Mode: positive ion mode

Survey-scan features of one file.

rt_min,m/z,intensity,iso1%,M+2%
0.05,159.974,6.1e0,-,-
0.09,117.937,1.9e1,-,-
0.10,130.010,1.2e1,-,-
0.12,143.968,1.8e1,-,-
0.13,303.874,6.1e0,-,-
0.15,107.000,8.0e0,-,-
0.16,158.006,2.5e1,-,-
0.18,112.961,1.0e1,-,-
0.20,107.958,7.1e0,-,-
0.21,117.942,2.2e1,-,-
0.21,195.913,9.1e0,-,-
0.22,135.948,1.3e1,-,-
0.23,159.964,6.8e0,-,-
0.24,118.951,1.1e1,-,-
0.24,303.882,7.8e0,-,-
0.25,139.986,1.1e1,-,-
0.26,186.958,2.6e1,-,-
0.26,143.963,1.9e1,-,-
0.27,236.938,6.1e0,-,-
0.29,145.932,2.3e1,-,-
0.31,145.936,2.9e1,-,-
0.31,107.958,1.1e1,-,-
0.31,118.946,1.0e1,-,-
0.31,130.008,1.0e1,-,-
0.34,186.961,3.2e1,-,-
0.34,303.868,1.1e1,-,-
0.35,128.959,4.3e1,-,-
0.35,106.999,7.1e0,-,-
0.36,135.948,1.2e1,-,-
0.40,158.009,1.7e1,-,-
0.41,157.036,6.1e0,-,-
0.41,143.966,2.5e1,-,-
0.41,159.975,8.4e0,-,-
0.41,106.998,7.1e0,-,-
0.43,117.939,2.8e1,-,-
0.43,102.018,1.2e1,-,-
0.44,186.955,2.3e1,-,-
0.44,158.005,2.0e1,-,-
0.46,130.012,1.1e1,-,-
0.46,159.962,8.1e0,-,-
0.48,130.971,4.6e1,-,-
0.48,114.973,9.1e0,-,-
0.49,154.998,6.1e0,-,-
0.51,100.941,7.1e0,-,-
0.55,102.021,9.1e0,-,-
0.55,258.876,9.1e0,-,-
0.56,117.942,2.4e1,-,-
0.57,112.963,1.4e1,-,-
0.57,143.964,2.3e1,-,-
0.58,182.964,1.4e1,-,-
0.58,137.975,6.1e0,-,-
0.59,106.998,8.9e0,-,-
0.62,158.002,1.7e1,-,-
0.62,102.018,8.1e0,-,-
0.65,195.908,8.1e0,-,-
0.67,128.954,3.0e1,-,-
0.68,146.167,4.4e1,-,-
0.69,100.031,3.3e1,-,-
0.69,145.944,2.4e1,-,-
0.70,382.911,6.0e1,-,-
0.70,441.858,3.5e1,-,-
0.70,555.821,3.0e1,-,-
0.70,483.826,2.7e1,-,-
0.70,130.026,2.2e1,-,-
0.70,149.958,2.0e1,-,-
0.71,256.933,5.8e1,-,-
0.71,384.910,5.1e1,-,-
0.71,117.952,4.9e1,-,-
0.71,383.909,4.3e1,-,-
0.71,331.844,2.6e1,-,-
0.71,105.970,9.9e0,-,-
0.71,110.680,9.7e0,-,-
0.72,673.788,4.4e1,-,-
0.72,242.002,1.1e1,-,-
0.73,123.047,3.0e1,-,-
0.73,105.011,2.4e1,-,-
0.74,113.970,2.8e1,-,-
0.78,1117.389,6.1e1,-,-
0.78,1276.318,5.3e1,-,-
0.78,949.491,5.1e1,-,-
0.78,1067.414,4.6e1,-,-
0.78,1334.283,4.5e1,-,-
0.78,1167.359,4.2e1,-,-
0.78,1418.221,3.9e1,-,-
0.79,1199.351,6.0e1,-,-
0.79,210.882,5.5e1,-,-
0.79,782.582,4.7e1,-,-
0.79,1270.321,4.4e1,-,-
0.79,1235.342,4.1e1,-,-
0.79,1241.314,3.8e1,-,-
0.79,1099.427,3.5e1,-,-
0.79,1186.363,4.6e1,-,-
0.79,1436.202,3.9e1,-,-
0.82,350.759,4.6e1,-,-
0.83,336.933,5.4e1,-,-
0.85,120.071,4.7e1,-,-
0.85,560.151,2.0e1,-,-
0.87,127.042,5.9e1,-,-
0.89,159.054,5.4e1,-,-
0.89,255.103,5.1e1,-,-
